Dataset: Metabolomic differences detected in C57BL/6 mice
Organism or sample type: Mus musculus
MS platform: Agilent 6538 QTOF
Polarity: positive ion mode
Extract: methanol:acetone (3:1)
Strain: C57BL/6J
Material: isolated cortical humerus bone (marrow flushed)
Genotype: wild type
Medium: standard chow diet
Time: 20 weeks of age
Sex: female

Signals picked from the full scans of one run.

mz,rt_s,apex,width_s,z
751.955,245,7.6e3,8,-
350.926,245,7.5e3,8,-
553.881,245,6.6e3,22,-
364.901,245,6.4e3,12,-
243.177,245,6.1e3,8,-
831.899,245,6.0e3,10,-
700.878,245,5.6e3,22,-
805.885,245,5.4e3,8,-
128.014,245,5.0e3,8,-
397.139,245,4.8e3,10,-
952.882,245,4.8e3,8,-
426.064,245,4.6e3,10,-
767.927,245,4.4e3,10,-
978.892,245,4.3e3,10,-
1083.904,245,4.2e3,7,-
892.944,245,4.1e3,7,-
620.931,245,4.1e3,8,-
744.858,245,4.0e3,7,-
487.169,245,3.6e3,10,-
760.831,245,3.4e3,20,-
742.856,245,3.4e3,22,-
870.959,245,3.1e3,5,-
694.934,245,3.1e3,11,-
443.987,245,3.0e3,7,-
745.950,245,3.0e3,5,-
538.075,245,2.8e3,7,-
1012.831,245,2.8e3,8,-
1099.873,245,2.7e3,10,-
1023.964,245,2.7e3,7,-
954.879,245,2.7e3,8,-
1010.836,245,2.6e3,14,-
841.011,245,2.4e3,7,-
1148.976,245,2.2e3,5,-
619.130,245,2.2e3,7,-
720.057,245,2.0e3,5,-
1208.908,245,2.0e3,5,-
769.924,245,2.0e3,5,-
1036.850,245,1.8e3,10,-
1054.822,245,1.7e3,7,-
702.417,245,1.6e3,10,-
1110.776,245,1.4e3,8,-
757.966,247,1.0e4,8,-
273.011,247,9.9e3,8,-
936.902,247,8.7e3,8,1
545.019,247,8.6e3,8,-
604.959,247,8.2e3,8,-
773.063,247,8.0e3,7,-
114.065,247,7.9e3,14,-
876.970,247,7.6e3,8,1
795.051,247,7.4e3,7,-
898.950,247,7.3e3,8,1
244.089,247,7.2e3,15,-
854.986,247,7.0e3,7,-
817.030,247,7.0e3,8,-
839.016,247,6.8e3,5,-
692.021,247,6.7e3,8,-
833.002,247,6.4e3,7,-
729.974,247,6.3e3,8,-
588.985,247,6.1e3,10,-
310.971,247,6.0e3,10,-
658.888,247,6.0e3,7,1
791.907,247,5.8e3,8,-
567.004,247,5.8e3,8,-
882.976,247,5.7e3,5,-
904.957,247,5.4e3,8,-
448.048,247,5.3e3,10,-
707.995,247,5.2e3,7,-
994.862,247,4.9e3,8,-
860.997,247,4.7e3,11,-
914.922,247,4.6e3,8,-
561.000,247,4.5e3,8,-
1067.927,247,4.0e3,7,-
702.868,247,4.0e3,10,-
847.868,247,3.9e3,11,-
686.006,247,3.8e3,10,-
735.981,247,3.8e3,10,-
980.891,247,3.6e3,10,-
856.984,247,3.4e3,7,-
1045.945,247,3.3e3,8,-
413.997,247,3.0e3,10,-
916.921,247,3.0e3,7,-
459.964,247,2.9e3,8,-
529.094,247,2.9e3,5,-
251.032,247,2.9e3,5,-
889.855,247,2.8e3,12,-
758.837,247,2.8e3,19,-
906.952,247,2.8e3,5,-
1085.901,247,2.7e3,5,-
815.927,247,2.7e3,22,-
759.959,247,2.7e3,10,-
753.950,247,2.6e3,10,-
1061.915,247,2.6e3,5,-
894.940,247,2.5e3,5,-
1214.923,247,2.5e3,5,-
573.057,247,2.5e3,7,-
819.029,247,2.5e3,5,-
1141.853,247,2.4e3,7,-
891.852,247,2.4e3,22,-
807.880,247,2.4e3,10,-
437.983,247,2.4e3,7,-
819.387,247,2.4e3,10,-
1230.893,247,2.4e3,5,-
1001.982,247,2.3e3,5,-
698.073,247,2.2e3,5,-
516.095,247,2.2e3,15,-
862.990,247,2.2e3,7,-
686.443,247,2.2e3,11,-
863.846,247,2.2e3,23,-
1126.992,247,2.0e3,5,-
968.853,247,2.0e3,5,-
848.980,247,1.9e3,7,-
1052.823,247,1.9e3,5,-
1028.805,247,1.8e3,8,-
115.048,247,1.6e3,10,-
863.412,247,1.4e3,5,-
537.906,248,8.9e3,26,-
318.977,248,7.8e3,10,-
511.893,248,5.5e3,10,-
686.899,248,5.0e3,23,-
670.031,248,4.8e3,8,-
301.049,248,4.6e3,11,-
996.858,248,3.8e3,12,-
849.865,248,3.6e3,10,-
833.896,248,3.4e3,10,-
332.217,248,2.9e3,7,-
962.917,248,2.4e3,8,-
641.111,248,2.3e3,18,-
907.826,248,2.3e3,22,-
1143.856,248,1.9e3,7,-
965.782,248,1.8e3,14,-
998.863,248,1.7e3,8,-
669.375,248,1.6e3,12,-
607.888,248,1.5e3,8,-
949.809,248,1.5e3,8,-
509.150,249,8.1e3,25,-
725.349,249,7.0e3,8,1
406.881,249,6.2e3,20,-
539.900,249,5.8e3,14,-
486.003,249,3.4e3,11,-
391.084,249,3.4e3,22,-
652.406,249,3.3e3,8,-
670.923,249,2.8e3,12,-
1257.717,249,2.7e3,11,-
569.857,249,2.3e3,12,-
217.103,249,2.2e3,12,-
422.854,249,1.8e3,11,-
637.848,249,1.7e3,16,-
1068.808,249,1.5e3,14,-
349.176,249,1.5e3,12,-
493.159,249,1.4e3,23,-
374.934,251,7.8e3,26,-
741.322,251,5.4e3,11,1
464.840,251,3.2e3,14,-
673.881,251,2.9e3,26,-
470.028,251,2.7e3,12,-
680.914,251,2.3e3,11,-
396.966,251,2.2e3,15,-
466.836,251,1.7e3,19,-
679.826,251,1.6e3,11,-
672.428,251,1.4e3,10,-
176.039,252,1.1e4,14,-
323.033,252,4.0e3,16,-
339.009,252,3.8e3,11,-
458.898,252,3.4e3,30,-
649.344,252,2.3e3,8,-
632.370,253,8.8e3,11,2
311.898,253,5.2e3,26,-
713.326,253,4.4e3,8,1
697.356,253,2.7e3,10,-
1258.719,253,2.1e3,15,-
254.244,253,1.5e3,18,-
305.154,255,2.6e3,46,-
301.870,255,2.1e3,7,-
542.862,255,1.9e3,22,-
184.089,255,1.7e3,14,-
471.024,255,1.6e3,8,-
681.822,255,1.5e3,19,-
130.155,256,4.8e3,75,-
647.865,256,3.6e3,8,-
716.441,256,3.0e3,11,2
1253.740,256,2.7e3,11,1
432.896,256,2.5e3,18,-
116.106,256,2.3e3,23,-
302.021,256,2.2e3,10,-
774.814,256,1.9e3,14,-
368.423,256,1.5e3,8,-
376.930,258,3.7e3,12,-
576.033,258,2.5e3,22,-
890.855,258,2.2e3,12,-
820.881,258,1.5e3,12,-
434.888,258,1.5e3,14,-
880.828,258,1.4e3,11,-
525.126,258,1.4e3,7,-
413.063,259,8.3e3,27,-
521.935,259,6.7e3,26,-
310.971,259,3.5e3,5,-
595.867,259,3.0e3,15,-
658.888,259,2.5e3,11,-
280.043,259,2.4e3,11,-
714.004,259,2.3e3,10,-
106.955,259,2.3e3,12,-
510.155,259,2.2e3,22,-
865.840,259,2.1e3,19,-
759.959,259,2.0e3,5,-
349.930,259,1.9e3,11,-
836.851,259,1.8e3,11,-
675.878,259,1.8e3,20,-
873.876,259,1.7e3,22,-
802.817,259,1.5e3,15,-
429.041,260,4.2e3,29,-
605.892,260,3.8e3,25,-
261.128,260,3.3e3,52,-
744.858,260,2.4e3,12,-
470.051,260,2.3e3,14,-
729.974,260,2.3e3,8,-
817.030,260,2.2e3,5,-
839.016,260,2.2e3,8,-
599.949,260,2.0e3,14,-
366.896,260,1.9e3,7,-
768.863,260,1.9e3,10,-
510.910,260,1.9e3,16,-
589.922,260,1.8e3,15,-
685.905,260,1.6e3,14,-
584.839,260,1.6e3,14,-
1012.848,260,1.6e3,7,-
869.810,260,1.5e3,11,-
531.962,262,3.8e3,14,-
560.061,262,3.7e3,27,-
710.913,262,3.2e3,11,-
631.890,262,2.2e3,19,-
701.882,262,2.1e3,12,-
678.955,262,2.1e3,7,-
689.855,262,2.0e3,25,-
710.412,262,1.8e3,7,-
899.892,262,1.8e3,11,-
736.916,262,1.6e3,12,-
947.819,262,1.5e3,19,-
400.939,263,1.0e4,25,-
662.366,263,8.8e3,12,2
547.930,263,4.5e3,8,-
533.254,263,2.7e3,19,-
371.172,263,2.7e3,8,-
202.932,263,2.4e3,35,-
432.889,263,2.3e3,20,-
726.886,263,2.2e3,22,-
717.857,263,2.2e3,5,-
699.884,263,2.1e3,18,-
752.890,263,2.0e3,16,-
486.026,263,2.0e3,5,-
653.828,263,1.7e3,16,-
1301.749,263,1.6e3,15,1
1014.828,263,1.6e3,8,-
963.794,263,1.5e3,8,1
667.936,263,1.4e3,10,-
867.824,263,1.4e3,12,-
384.967,264,9.4e3,22,-
134.093,264,8.3e3,38,-
654.379,264,5.5e3,11,2
769.374,264,4.9e3,10,1
785.344,264,4.7e3,10,1
339.028,264,2.9e3,5,-
615.923,264,2.8e3,22,-
452.950,264,2.3e3,25,-
313.898,264,2.2e3,26,-
563.911,264,2.2e3,23,-
657.907,264,2.2e3,14,-
520.934,264,2.1e3,18,-
621.867,264,2.1e3,15,-
596.869,264,2.0e3,14,-
474.866,264,1.9e3,10,-
696.429,264,1.9e3,5,-
951.775,264,1.5e3,12,-
877.844,264,1.4e3,8,-
670.356,266,7.1e3,10,2
416.910,266,4.5e3,26,-
509.252,266,4.3e3,19,-
135.102,266,4.0e3,45,-
489.290,266,3.3e3,20,-
442.925,266,2.6e3,22,-
511.271,266,2.5e3,20,-
378.160,266,2.3e3,7,-
646.883,266,1.8e3,7,-
462.257,266,1.7e3,8,-
488.275,266,1.6e3,5,-
800.828,266,1.6e3,8,-
825.831,266,1.5e3,11,-
600.818,266,1.4e3,20,-
866.816,266,1.4e3,11,-
757.353,267,4.1e3,8,-
295.930,267,3.8e3,27,-
536.914,267,2.7e3,20,-
484.899,267,2.6e3,23,-
594.874,267,2.4e3,22,-
477.233,267,2.3e3,11,-
526.880,267,2.2e3,18,-
636.847,267,1.7e3,8,-
992.774,267,1.4e3,10,-
305.957,268,1.1e4,27,-
652.397,268,6.5e3,12,2
188.069,268,6.0e3,18,-
327.877,268,4.7e3,29,-
237.971,268,3.7e3,16,-
305.148,268,2.3e3,14,-
694.375,268,2.1e3,11,-
678.837,268,2.1e3,11,-
405.892,268,2.0e3,15,-
391.043,268,1.9e3,19,-
297.926,268,1.8e3,19,-
373.945,268,1.8e3,11,-
578.900,268,1.7e3,11,-
669.365,270,6.1e3,10,2
468.928,270,3.9e3,22,-
269.917,270,3.3e3,18,-
604.899,270,2.8e3,10,-
515.866,270,2.6e3,11,-
738.455,270,2.5e3,10,2
746.947,270,2.4e3,12,-
583.847,270,1.7e3,10,-
816.801,270,1.6e3,7,-
981.746,270,1.5e3,12,-
515.858,271,3.0e3,15,-
168.156,271,2.8e3,11,-
676.393,271,2.6e3,11,-
285.894,271,2.1e3,15,-
735.802,271,2.0e3,10,-
234.891,271,2.0e3,11,-
323.928,271,1.9e3,14,-
526.888,271,1.9e3,8,-
588.926,271,1.6e3,5,-
871.778,271,1.5e3,11,-
798.536,273,6.7e3,14,-
753.558,273,4.7e3,10,-
541.866,273,3.1e3,15,-
651.837,273,2.7e3,8,-
457.908,273,2.5e3,11,-
531.841,273,2.5e3,7,-
803.783,273,2.5e3,10,-
353.877,273,2.3e3,15,-
732.429,273,2.2e3,7,-
339.900,273,2.0e3,12,-
463.851,273,2.0e3,10,-
557.841,273,2.0e3,11,-
793.757,273,1.6e3,8,-
709.791,273,1.6e3,8,-
821.758,273,1.4e3,8,-
939.762,273,1.4e3,14,-
830.495,274,1.0e4,12,-
746.501,274,9.7e3,7,1
111.088,274,8.7e3,26,-
836.509,274,8.4e3,22,1
692.369,274,8.0e3,11,2
337.902,274,7.5e3,19,-
106.948,274,5.6e3,10,-
107.070,274,4.4e3,33,-
253.945,274,3.7e3,20,-
131.959,274,3.6e3,33,-
525.891,274,3.0e3,14,-
389.916,274,2.7e3,23,-
446.886,274,2.6e3,18,-
368.864,274,2.5e3,8,-
719.824,274,2.3e3,11,-
473.881,274,2.3e3,14,-
447.879,274,2.0e3,14,-
961.519,274,1.7e3,18,-
567.874,274,1.7e3,5,-
520.815,274,1.7e3,23,-
703.855,274,1.6e3,8,-
599.829,274,1.6e3,11,-
861.746,274,1.5e3,11,-
137.110,275,1.0e4,35,-
232.891,275,4.8e3,16,-
394.869,275,4.5e3,11,-
684.886,275,4.5e3,11,2
810.492,275,4.2e3,23,-
174.934,275,3.5e3,15,-
446.879,275,3.0e3,15,-
158.959,275,3.0e3,16,-
809.472,275,2.8e3,14,-
904.494,275,2.5e3,23,-
667.810,275,2.4e3,12,-
656.792,275,2.3e3,15,-
452.831,275,2.2e3,8,-
285.888,275,1.7e3,11,-
677.841,275,1.6e3,7,-
819.756,275,1.6e3,11,-
918.709,275,1.6e3,5,-
630.780,275,1.5e3,5,-
244.921,275,1.5e3,10,-
929.731,275,1.5e3,8,-
708.800,275,1.5e3,5,-
876.721,275,1.5e3,7,-
913.755,275,1.4e3,8,-
855.797,275,1.4e3,11,-
614.810,275,1.4e3,8,-
248.866,277,4.5e3,18,-
813.515,277,3.8e3,12,-
164.139,277,3.8e3,38,-
114.088,277,3.5e3,20,-
489.282,277,3.0e3,7,-
803.468,277,3.0e3,11,-
